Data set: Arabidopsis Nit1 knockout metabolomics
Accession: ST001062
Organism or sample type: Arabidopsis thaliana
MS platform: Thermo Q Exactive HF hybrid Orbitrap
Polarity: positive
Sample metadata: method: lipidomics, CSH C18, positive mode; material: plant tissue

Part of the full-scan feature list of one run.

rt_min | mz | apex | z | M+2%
6.54 | 902.6124 | 7.3e5 | 1 | 18
6.54 | 302.1450 | 6.7e5 | 1 | -
6.55 | 858.6235 | 7.5e5 | 1 | -
6.56 | 617.6032 | 1.6e6 | 1 | 13
6.56 | 783.6504 | 6.6e5 | - | -
6.57 | 787.6022 | 6.1e5 | - | -
6.58 | 301.1415 | 4.3e6 | - | -
6.58 | 760.6991 | 3.5e6 | 1 | 18
6.58 | 801.6610 | 2.6e6 | - | -
6.58 | 824.6181 | 2.5e6 | 1 | 15
6.58 | 679.4328 | 2.1e6 | 1 | 12
6.58 | 805.6134 | 2.0e6 | 1 | -
6.58 | 782.6467 | 1.5e6 | - | -
6.58 | 434.8257 | 1.1e6 | 2 | -
6.58 | 413.2669 | 1.0e6 | 1 | -
6.58 | 868.6449 | 8.4e5 | 1 | -
6.58 | 846.6000 | 7.1e5 | 1 | 17
6.58 | 765.6195 | 7.0e5 | 1 | -
6.58 | 828.6876 | 6.6e5 | 1 | -
6.58 | 1029.7015 | 6.1e5 | 1 | -
6.58 | 724.4906 | 6.1e5 | 1 | -
6.58 | 767.6332 | 5.6e5 | - | -
6.61 | 730.6514 | 4.4e6 | 1 | -
6.61 | 324.2175 | 4.3e6 | - | -
6.61 | 800.6577 | 4.2e6 | - | -
6.61 | 654.6045 | 4.2e6 | 1 | 10
6.61 | 681.6254 | 3.9e6 | 1 | 2
6.61 | 562.5358 | 3.1e6 | 1 | 10
6.61 | 702.6025 | 3.0e6 | 1 | -
6.61 | 753.6183 | 2.8e6 | 1 | 14
6.61 | 848.6600 | 2.5e6 | 1 | 16
6.61 | 363.2688 | 2.2e6 | 1 | -
6.61 | 580.5464 | 2.1e6 | - | -
6.61 | 327.3051 | 2.0e6 | 1 | -
6.61 | 826.6776 | 1.9e6 | 1 | -
6.61 | 820.5853 | 1.9e6 | 1 | 14
6.61 | 676.5853 | 1.8e6 | 1 | -
6.61 | 585.5015 | 1.7e6 | 1 | -
6.61 | 776.6941 | 1.3e6 | 1 | 20
6.61 | 758.6832 | 1.3e6 | - | -
